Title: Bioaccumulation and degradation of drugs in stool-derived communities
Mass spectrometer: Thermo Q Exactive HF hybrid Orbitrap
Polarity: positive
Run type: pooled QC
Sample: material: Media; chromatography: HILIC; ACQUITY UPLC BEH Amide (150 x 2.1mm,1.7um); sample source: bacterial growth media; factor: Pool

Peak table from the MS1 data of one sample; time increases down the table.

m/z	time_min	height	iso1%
152.034	0.55	1.6e6	-
230.139	0.55	1.5e6	-
194.129	0.55	1.2e6	-
241.027	0.55	9.7e5	-
258.146	0.55	9.5e5	-
152.107	0.55	6.8e5	-
211.108	0.55	6.3e5	-
291.171	0.55	6.2e5	-
279.159	0.55	6.0e5	-
267.134	0.55	5.5e5	-
344.228	0.55	5.3e5	-
275.160	0.55	4.6e5	-
268.051	0.55	4.1e5	-
147.007	0.56	4.0e6	-
134.956	0.56	1.7e6	-
365.903	0.56	3.6e6	-
223.968	0.56	1.5e6	-
118.087	0.56	1.4e6	-
287.197	0.57	4.0e6	-
158.063	0.57	1.8e6	-
172.097	0.57	1.7e6	-
97.040	0.58	2.4e6	-
145.490	0.58	2.2e6	-
81.031	0.58	1.8e6	-
178.090	0.58	4.9e6	-
221.973	0.58	3.5e6	-
252.123	0.58	3.4e6	-
143.990	0.58	2.8e6	-
65.994	0.58	2.5e6	-
319.187	0.58	2.1e6	-
194.154	0.58	1.4e6	-
402.890	0.59	4.1e6	-
111.064	0.59	2.5e6	-
453.307	0.59	1.8e6	-
165.501	0.59	3.4e6	-
63.007	0.59	3.2e6	-
153.993	0.59	1.7e6	-
156.485	0.59	1.6e6	-
83.017	0.60	2.6e6	-
158.042	0.60	2.2e6	-
246.931	0.60	1.7e6	-
101.004	0.60	1.6e6	-
160.031	0.60	1.5e6	-
183.995	0.61	3.1e6	-
373.007	0.61	2.7e6	-
255.963	0.61	2.1e6	-
157.023	0.61	3.2e6	-
260.956	0.61	2.6e6	-
62.990	0.62	3.9e6	-
159.039	0.63	4.3e6	-
161.027	0.63	2.4e6	-
157.048	0.64	2.2e6	-
83.017	0.64	2.0e6	-
168.102	0.64	1.6e6	-
146.060	0.65	3.0e6	-
162.077	0.65	2.9e6	-
81.004	0.65	2.4e6	-
273.181	0.65	1.5e6	-
157.000	0.65	3.4e6	-
81.015	0.65	2.9e6	-
115.050	0.65	2.6e6	-
81.031	0.65	2.6e6	-
160.097	0.65	2.4e6	-
181.097	0.65	1.6e6	-
259.165	0.66	1.6e6	-
223.968	0.66	1.5e6	-
204.123	0.67	2.0e6	-
186.076	0.67	1.4e6	-
275.946	0.67	7.6e5	-
138.091	0.68	3.7e6	-
305.171	0.68	3.4e6	-
197.128	0.68	1.4e6	-
135.500	0.68	3.6e6	-
339.137	0.68	2.7e6	-
365.903	0.68	1.1e6	-
292.104	0.68	1.0e6	-
147.007	0.69	2.0e6	-
167.082	0.70	4.8e6	-
199.108	0.70	4.6e6	-
154.086	0.70	3.6e6	-
149.071	0.70	3.0e6	-
126.494	0.70	1.6e6	-
228.143	0.70	7.7e5	-
236.963	0.70	4.7e6	-
218.139	0.70	4.5e6	14
217.107	0.70	5.1e5	-
117.006	0.71	2.9e6	-
207.186	0.71	2.3e6	-
217.977	0.71	2.2e6	-
229.155	0.71	2.0e6	-
172.097	0.71	1.3e6	-
221.968	0.71	1.2e6	-
370.234	0.71	1.2e6	-
292.030	0.71	7.4e5	-
108.001	0.71	7.2e5	-
204.087	0.71	6.3e5	-
227.139	0.72	4.2e6	-
128.071	0.72	2.3e6	-
199.975	0.72	7.0e5	-
194.081	0.72	4.4e5	-
173.129	0.73	3.7e6	-
235.181	0.73	3.0e6	-
531.156	0.73	2.8e6	32
196.957	0.73	2.3e6	-
241.170	0.73	1.3e6	-
168.063	0.73	8.0e5	-
331.915	0.73	6.7e5	-
128.514	0.74	2.3e6	-
309.156	0.74	1.1e6	-
213.102	0.74	9.8e5	-
237.123	0.74	8.2e5	-
132.066	0.74	7.7e5	-
220.976	0.74	1.5e6	-
511.255	0.74	1.3e6	-
263.999	0.74	1.3e6	-
208.097	0.74	1.1e6	-
111.021	0.74	9.1e5	-
368.903	0.74	7.6e5	-
288.134	0.74	7.1e5	-
156.066	0.75	4.1e6	-
124.076	0.75	3.7e6	-
197.173	0.75	2.0e6	-
174.076	0.75	1.9e6	-
256.181	0.75	1.7e6	-
198.113	0.75	1.1e6	-
201.124	0.75	9.2e5	-
212.092	0.75	6.8e5	-
202.108	0.75	6.3e5	-
92.037	0.75	4.4e5	-
97.040	0.75	3.8e5	-
680.481	0.75	3.5e5	-
159.113	0.76	1.5e6	-
335.148	0.76	1.3e6	-
186.981	0.76	1.3e6	-
296.135	0.76	9.3e5	-
209.944	0.76	6.0e5	-
89.507	0.76	5.9e5	-
141.983	0.76	5.5e5	-
163.087	0.76	6.1e5	-
70.066	0.76	5.9e5	-
226.012	0.76	4.7e5	-
328.121	0.77	4.1e6	23
169.076	0.77	3.7e6	-
338.212	0.77	1.3e6	-
227.154	0.78	4.4e6	16
205.170	0.78	4.2e6	20
158.081	0.78	1.8e6	-
291.155	0.78	1.3e6	-
247.108	0.78	7.7e5	-
235.108	0.78	5.8e5	-
395.045	0.78	3.5e5	-
425.972	0.78	6.7e5	-
184.097	0.78	6.5e5	-
260.999	0.78	5.9e5	-
284.197	0.78	4.4e5	-
473.116	0.78	3.6e5	-
176.092	0.79	2.4e6	-
358.057	0.79	1.1e6	-
81.561	0.79	1.1e6	-
261.145	0.79	7.1e5	-
280.181	0.79	5.7e5	-
218.976	0.79	5.1e5	-
305.900	0.79	3.4e5	-
184.986	0.80	3.0e6	-
257.150	0.80	2.6e6	-
317.030	0.80	2.2e6	-
130.086	0.80	1.7e6	-
328.916	0.80	1.6e6	-
180.102	0.80	1.2e6	-
183.989	0.80	1.2e6	-
215.139	0.80	1.1e6	-
255.134	0.80	9.1e5	-
234.134	0.80	8.7e5	-
81.562	0.80	8.1e5	-
455.287	0.80	6.4e5	-
269.113	0.80	4.6e5	-
111.056	0.80	4.1e5	-
120.081	0.80	4.0e5	-
168.113	0.80	1.8e6	-
197.092	0.80	1.8e6	-
493.266	0.80	1.1e6	33
291.135	0.80	7.6e5	-
168.066	0.80	6.4e5	-
387.203	0.80	4.5e5	-
239.128	0.80	4.3e5	-
415.145	0.81	1.5e6	-
441.271	0.81	1.2e6	24
210.113	0.81	1.1e6	-
211.127	0.81	9.4e5	-
287.889	0.81	7.5e5	-
280.043	0.81	7.2e5	-
246.134	0.81	7.2e5	-
181.988	0.81	5.2e5	-
171.113	0.81	4.7e5	-
307.166	0.81	4.3e5	-
110.020	0.82	4.1e6	-
319.103	0.82	3.3e6	25
110.065	0.82	2.3e6	-
437.117	0.82	1.7e6	35
180.990	0.82	1.3e6	-
423.103	0.82	1.3e6	-
321.069	0.82	1.0e6	-
396.213	0.82	5.2e5	-
153.102	0.82	5.2e5	-
140.996	0.82	4.9e5	-
327.134	0.82	4.3e5	-
478.143	0.82	4.0e5	-
200.996	0.82	9.8e5	-
182.081	0.82	8.7e5	-
255.171	0.82	6.8e5	-
464.129	0.82	6.2e5	-
252.134	0.82	5.3e5	-
268.129	0.82	4.8e5	-
200.085	0.82	4.4e5	-
128.107	0.82	4.2e5	-
118.087	0.82	4.1e5	-
336.190	0.82	4.1e5	-
248.201	0.82	3.9e5	-
515.287	0.82	3.4e5	-
166.146	0.82	3.4e5	-
79.035	0.83	4.0e6	-
344.218	0.83	3.5e6	-
197.111	0.83	2.9e6	-
245.150	0.83	2.5e6	12
68.782	0.83	1.9e6	-
299.033	0.83	1.8e6	-
202.042	0.83	1.8e6	-
271.165	0.83	1.8e6	19
239.118	0.83	1.8e6	23
159.969	0.83	1.6e6	-
116.144	0.83	1.6e6	-
266.165	0.83	1.6e6	22
68.783	0.83	1.2e6	-
85.059	0.83	9.4e5	-
167.074	0.83	8.7e5	-
129.066	0.83	7.2e5	-
69.281	0.83	6.5e5	-
85.060	0.83	6.3e5	-
294.054	0.83	5.6e5	-
223.989	0.83	5.2e5	-
95.061	0.83	5.1e5	-
278.124	0.83	5.0e5	-
214.107	0.83	4.2e5	-
249.006	0.83	4.0e5	-
303.155	0.83	4.0e5	-
98.512	0.84	2.1e6	-
113.964	0.84	1.2e6	-
327.008	0.84	1.1e6	-
97.969	0.84	1.1e6	-
192.077	0.84	7.9e5	-
113.035	0.84	7.7e5	-
328.177	0.84	7.4e5	-
214.127	0.84	6.8e5	-
187.108	0.84	5.9e5	-
305.113	0.84	5.6e5	-
152.144	0.84	5.2e5	-
158.118	0.84	4.7e5	-
68.050	0.84	4.4e5	-
69.553	0.84	4.1e5	-
274.274	0.84	4.1e5	-
121.051	0.84	3.9e5	-
72.781	0.84	3.8e5	-
102.126	0.84	3.6e5	-
79.010	0.84	3.1e6	-
138.995	0.84	2.1e6	-
115.087	0.84	1.5e6	-
326.044	0.84	9.9e5	-
236.095	0.84	6.9e5	-
285.145	0.84	5.9e5	-
190.108	0.84	5.1e5	-
195.066	0.84	4.8e5	-
270.181	0.84	4.2e5	-
72.782	0.84	3.7e5	-
386.255	0.85	1.9e6	33
77.045	0.85	1.7e6	-
192.069	0.85	1.6e6	-
285.017	0.85	1.4e6	-
480.155	0.85	1.3e6	-
237.112	0.85	1.2e6	-
152.071	0.85	1.2e6	-
466.141	0.85	1.2e6	23
77.047	0.85	1.1e6	-
140.107	0.85	9.2e5	-
360.068	0.85	8.1e5	-
130.159	0.85	7.8e5	-
238.107	0.85	7.7e5	-
280.038	0.85	7.5e5	-
345.222	0.85	6.4e5	-
138.571	0.85	5.2e5	-
77.297	0.85	3.6e5	-
300.093	0.86	4.2e6	-
79.008	0.86	2.6e6	-
172.097	0.86	1.3e6	-
328.059	0.86	1.2e6	-
107.071	0.86	1.1e6	-
261.205	0.86	4.9e5	-
509.181	0.86	1.4e6	-
398.022	0.86	1.3e6	-
78.825	0.86	6.9e5	-
224.012	0.86	5.6e5	-
477.244	0.86	5.6e5	-
99.056	0.87	3.2e6	-
268.166	0.87	1.6e6	-
252.150	0.87	1.5e6	26
74.523	0.87	1.1e6	-
177.139	0.87	1.1e6	-
209.129	0.87	7.9e5	-
360.019	0.87	6.8e5	-
337.140	0.87	6.1e5	-
239.103	0.87	5.0e5	-
368.218	0.87	3.4e5	-
250.116	0.88	2.7e6	14
260.201	0.88	2.5e6	-
384.174	0.88	1.8e6	-
105.070	0.88	7.3e5	-
301.096	0.88	5.7e5	-
139.087	0.88	5.5e5	-
481.139	0.88	4.5e5	-
288.192	0.88	3.9e5	-
224.103	0.88	3.4e5	-
79.035	0.88	2.5e6	-
79.010	0.88	2.1e6	-
323.080	0.88	1.9e6	-
257.165	0.88	1.7e6	21
245.096	0.88	1.5e6	-
455.262	0.88	1.2e6	24
171.149	0.88	1.1e6	-
74.525	0.88	8.2e5	-
525.224	0.88	7.7e5	-
69.552	0.88	6.0e5	-
369.086	0.88	5.0e5	-
323.127	0.88	4.4e5	-
224.201	0.88	3.5e5	-
539.240	0.89	9.0e5	-
375.067	0.89	8.2e5	-
233.103	0.89	8.1e5	-
141.102	0.89	7.5e5	-
487.259	0.89	5.1e5	-
324.093	0.89	4.5e5	-
467.287	0.89	4.4e5	-
524.181	0.90	1.2e6	33
113.108	0.90	5.8e5	-
751.306	0.90	4.2e5	-
202.136	0.90	3.6e5	-
114.055	0.90	3.0e6	-
170.081	0.90	1.8e6	-
470.261	0.90	1.5e6	30
274.119	0.90	8.4e5	-
469.277	0.90	7.2e5	-
127.050	0.90	6.1e5	-
179.045	0.90	4.5e5	-
491.260	0.90	3.8e5	-
305.161	0.90	3.7e5	-
183.095	0.91	2.8e6	-
131.082	0.91	1.8e6	-
539.180	0.91	7.1e5	-
228.196	0.91	4.3e5	-
183.077	0.91	3.6e5	-
138.069	0.92	2.2e6	-
238.134	0.92	1.6e6	-
139.068	0.92	7.9e5	-
223.181	0.92	5.3e5	-
485.260	0.92	5.1e5	-
260.043	0.92	5.0e5	-
215.070	0.92	4.7e5	-
333.931	0.92	4.5e5	-
144.138	0.92	4.5e5	-
139.054	0.92	3.6e5	-
338.080	0.93	2.3e6	18
313.144	0.93	1.9e6	-
748.485	0.93	1.4e6	40
210.114	0.93	1.3e6	-
245.092	0.93	7.9e5	-
538.196	0.93	7.5e5	-
357.086	0.93	4.3e5	-
193.088	0.93	4.2e5	-
620.266	0.93	4.2e5	-
216.077	0.93	3.4e5	-
259.040	0.94	4.0e6	-
261.037	0.94	2.4e6	14
282.120	0.94	2.2e6	-
201.991	0.94	1.4e6	-
249.135	0.94	1.1e6	-
238.119	0.94	8.1e5	-
299.033	0.94	5.1e5	-
266.052	0.94	4.1e5	-
680.480	0.94	4.0e5	-
110.522	0.94	3.4e5	-
160.965	0.94	3.4e5	-
265.118	0.94	4.5e5	-
144.081	0.94	4.3e5	-
204.087	0.95	4.2e6	10
261.127	0.95	3.5e6	12
192.088	0.95	9.3e5	-
77.055	0.95	3.8e5	-
200.140	0.96	5.3e5	-
516.164	0.96	5.8e5	-
337.096	0.96	5.4e5	-
485.277	0.96	5.2e5	-
242.100	0.97	3.1e6	9
